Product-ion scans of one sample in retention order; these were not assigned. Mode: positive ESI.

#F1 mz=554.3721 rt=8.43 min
554.3709 100

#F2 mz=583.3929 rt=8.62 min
583.4812 1
583.3939 100

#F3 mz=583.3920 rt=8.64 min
583.3933 100
558.0063 2

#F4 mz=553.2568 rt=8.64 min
553.2559 100
419.1831 7
184.0739 3

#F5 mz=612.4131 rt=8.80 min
612.4139 100
184.0773 3

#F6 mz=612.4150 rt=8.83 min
612.9146 61
612.4141 100

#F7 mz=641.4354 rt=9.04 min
641.4356 100
641.3405 2

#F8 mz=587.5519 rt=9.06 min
587.5506 100
327.2306 5

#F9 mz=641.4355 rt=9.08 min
641.4350 100
311.2976 2

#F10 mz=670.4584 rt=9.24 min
670.4567 100
184.0723 4

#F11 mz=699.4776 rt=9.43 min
699.4764 100

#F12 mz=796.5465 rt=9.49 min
796.5492 68
739.4844 30
738.4783 52
737.4749 97
735.4612 32
615.4938 26
614.4852 36
613.4811 100
184.0727 48
146.9825 30

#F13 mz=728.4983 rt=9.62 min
728.4965 100
589.4860 6
200.9519 5
184.0723 20

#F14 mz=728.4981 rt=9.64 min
728.4974 100
339.2914 3
337.2842 3
184.0719 9

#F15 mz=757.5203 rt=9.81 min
757.5184 49
392.2971 3
277.2191 3
226.9516 5
216.9240 5
185.0811 3
184.0720 100

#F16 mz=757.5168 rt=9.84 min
757.5165 66
351.2472 3
226.9488 2
184.0729 100

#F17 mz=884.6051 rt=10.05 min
884.6098 100
881.7551 4
226.9529 4

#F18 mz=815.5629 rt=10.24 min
815.5628 100
226.9492 5
207.9967 7
200.9532 11
184.0737 63
158.9622 7

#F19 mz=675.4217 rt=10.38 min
675.4224 100
673.4979 9
200.9522 30
185.0788 5
184.0741 37
124.9998 5

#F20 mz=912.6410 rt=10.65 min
912.6425 100
216.9241 4
200.9519 7
158.9616 4

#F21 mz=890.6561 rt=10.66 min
873.6555 10
872.6448 12
549.5461 30
548.5417 68
531.5351 11
530.5310 18
282.2793 28
265.2715 14
264.2688 100
226.9473 11

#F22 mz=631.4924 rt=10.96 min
631.4937 100
629.4663 4
628.7675 5
560.4383 6
349.2361 5
339.2919 6
293.2087 18
226.9517 13
158.9638 13
90.9786 6

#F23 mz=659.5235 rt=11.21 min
659.5244 100
657.5036 18
322.2466 5
321.2454 9
226.9526 15
218.9225 8
216.9216 14
158.9621 19
80.9487 7

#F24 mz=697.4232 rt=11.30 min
563.4547 7
562.4482 37
561.4485 100
560.5035 8
226.9533 11
158.9610 8

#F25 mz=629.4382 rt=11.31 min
563.4606 7
562.4518 44
561.4493 100
560.5015 16
226.9538 4
90.9765 7

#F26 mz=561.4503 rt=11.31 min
561.4497 100
559.5176 68
559.4401 8
559.1404 9
158.9634 18

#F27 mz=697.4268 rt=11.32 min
562.5153 6
562.4551 41
561.5047 22
561.4510 100
560.5002 36
226.9521 17
158.9649 8

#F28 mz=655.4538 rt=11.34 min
589.4735 5
588.4690 45
587.4655 100
321.2427 4
226.9537 3
216.9217 2
90.9759 6

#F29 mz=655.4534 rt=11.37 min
589.4695 7
588.4695 36
587.4649 100
586.5247 3
377.2620 3
321.2364 3
226.9537 4
216.9197 3
158.9650 4

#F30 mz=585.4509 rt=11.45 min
585.4482 100
158.9656 4

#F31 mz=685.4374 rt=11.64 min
685.4375 100
683.4597 2
549.4402 1
295.8940 1
226.9498 4
216.9235 2
90.9778 2

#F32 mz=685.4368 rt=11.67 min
685.4367 100

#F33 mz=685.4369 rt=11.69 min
685.4370 100

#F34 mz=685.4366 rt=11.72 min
685.4366 100

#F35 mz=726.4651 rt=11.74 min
688.4476 1
687.4438 11
686.4402 51
685.4366 100

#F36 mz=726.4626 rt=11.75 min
688.4463 1
687.4428 10
686.4401 49
685.4365 100

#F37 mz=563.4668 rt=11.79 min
563.4637 100
561.3979 7
560.5238 31
226.9555 9
158.9631 5
90.9746 6

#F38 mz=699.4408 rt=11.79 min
697.1434 5
696.7929 5
696.4702 10
696.1346 12
565.4686 7
564.4716 30
563.4649 100
226.9507 4
158.9617 6
90.9766 7

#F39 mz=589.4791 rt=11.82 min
589.4796 100
587.5511 29
310.3105 6

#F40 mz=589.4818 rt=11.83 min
589.4814 100
587.5457 23
310.3127 7

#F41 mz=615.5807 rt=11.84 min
615.5795 100
615.4929 18

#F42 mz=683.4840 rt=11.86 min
617.5065 10
616.5008 46
615.4965 100

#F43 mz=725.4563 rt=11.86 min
687.4427 6
686.4374 27
685.4371 87
591.4821 9
590.4830 39
589.4809 100
158.9642 4
90.9757 5

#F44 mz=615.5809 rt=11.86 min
615.5811 100
615.4964 38

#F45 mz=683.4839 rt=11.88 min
617.5020 10
616.5014 39
615.4963 100
327.2255 2
299.1920 1
90.9764 4

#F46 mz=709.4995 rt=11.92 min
707.1783 6
706.4609 7
706.1382 7
643.5208 10
642.5154 46
641.5103 100

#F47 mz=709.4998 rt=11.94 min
707.1656 4
706.8005 3
706.4697 4
706.1462 4
705.7996 4
643.5209 10
642.5156 46
641.5120 100

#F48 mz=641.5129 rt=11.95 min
641.5125 100
638.7614 6
283.2556 7

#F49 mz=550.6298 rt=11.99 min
550.6326 100
298.3442 4
264.2697 14

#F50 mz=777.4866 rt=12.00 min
643.5094 10
642.5186 51
641.5132 100
615.4900 7

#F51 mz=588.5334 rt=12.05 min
588.5329 100
587.5492 31

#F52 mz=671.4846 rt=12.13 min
605.5036 11
604.5030 34
603.4977 100
200.9525 3

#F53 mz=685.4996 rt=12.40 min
619.5172 8
618.5176 49
617.5113 100
436.9445 4
408.9425 3
158.9650 4

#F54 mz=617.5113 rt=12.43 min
617.5098 100
615.5797 42
558.0188 12
540.0070 53
477.9942 18
475.9961 11
455.9901 17
393.9774 15
331.9526 10

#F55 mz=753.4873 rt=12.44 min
751.5127 3
619.5219 15
618.5153 50
617.5122 100

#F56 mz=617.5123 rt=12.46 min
617.5112 100
615.5824 13
558.0154 18
540.0049 30
477.9868 10
475.9902 7
457.9807 5
455.9907 5
413.9818 6
393.9742 8

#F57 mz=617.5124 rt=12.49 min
617.5124 100
615.5744 4
558.0220 4
540.0052 15
477.9868 8
475.9923 3
455.9817 2
393.9736 3
351.9603 2
331.9448 3

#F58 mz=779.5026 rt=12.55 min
645.5337 12
644.5323 50
643.5275 100
90.9757 3

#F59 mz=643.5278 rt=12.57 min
643.5273 100
641.3369 2

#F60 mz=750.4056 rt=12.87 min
712.3797 15
711.3802 50
710.3831 42
709.3834 100
693.3555 5
617.5184 6
226.9513 6

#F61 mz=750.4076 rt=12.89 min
713.3813 4
712.3820 20
711.3800 53
710.3859 49
709.3789 100
695.3597 3

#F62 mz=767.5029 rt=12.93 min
763.8392 8
633.5344 7
632.5303 33
631.5251 100
226.9489 18
158.9636 8
90.9762 4

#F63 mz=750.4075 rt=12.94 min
713.3861 2
712.3849 16
711.3820 50
710.3840 48
710.2797 1
709.3807 100
694.3491 1
693.3491 2

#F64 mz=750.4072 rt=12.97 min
713.3793 3
712.3827 14
711.3792 46
710.3845 49
710.2720 1
709.3808 100
694.3573 1
693.3496 2
226.9501 1

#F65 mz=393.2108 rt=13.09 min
393.2094 100
226.9483 5
158.9636 14
90.9768 8

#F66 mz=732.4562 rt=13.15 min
732.4540 100
693.4357 5
595.4700 6
478.2315 8
413.2015 17
226.9529 9
200.9528 15
185.9895 5
167.9778 6
164.0072 11

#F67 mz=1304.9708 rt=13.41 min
1304.9846 17
711.9614 13
704.9573 11
703.9615 57
702.9618 18
701.9620 100
622.0265 8

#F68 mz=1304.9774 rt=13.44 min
1304.9830 13
713.9500 6
712.9603 3
711.9594 7
704.9686 8
703.9601 45
702.9658 10
701.9611 100
622.0352 6

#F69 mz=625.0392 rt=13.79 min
623.0317 18
622.0289 100
558.0168 4
540.0060 12
477.9884 4
475.9944 3
455.9869 2
415.9731 2
413.9758 2
393.9691 2

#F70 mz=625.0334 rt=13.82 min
623.0318 18
622.0289 100
558.0168 4
540.0060 12
477.9887 4
475.9939 3
455.9880 2
415.9720 1
393.9702 2
331.9539 1

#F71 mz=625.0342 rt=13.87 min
623.0309 18
622.0285 100
558.0165 4
540.0056 11
477.9891 4
475.9933 2
455.9877 2
415.9709 2
413.9763 1
393.9708 2

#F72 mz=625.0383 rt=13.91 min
623.0317 19
622.0289 100
558.0175 3
540.0058 11
477.9897 4
475.9935 2
455.9880 2
415.9736 2
413.9768 2
393.9712 2

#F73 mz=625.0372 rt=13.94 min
623.0322 18
622.0294 100
558.0165 4
541.0085 2
540.0059 11
477.9898 5
475.9930 3
455.9878 2
413.9768 2
393.9704 3

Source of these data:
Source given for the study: food metagenome
MS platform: maXis
Preparation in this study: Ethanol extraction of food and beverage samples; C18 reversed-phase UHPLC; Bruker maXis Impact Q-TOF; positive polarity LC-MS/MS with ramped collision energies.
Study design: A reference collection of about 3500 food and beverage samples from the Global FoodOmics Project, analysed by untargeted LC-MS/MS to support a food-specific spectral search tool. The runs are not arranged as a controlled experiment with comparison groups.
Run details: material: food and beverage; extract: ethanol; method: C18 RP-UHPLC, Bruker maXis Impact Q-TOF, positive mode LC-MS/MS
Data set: Global Foodomics dataset 3500
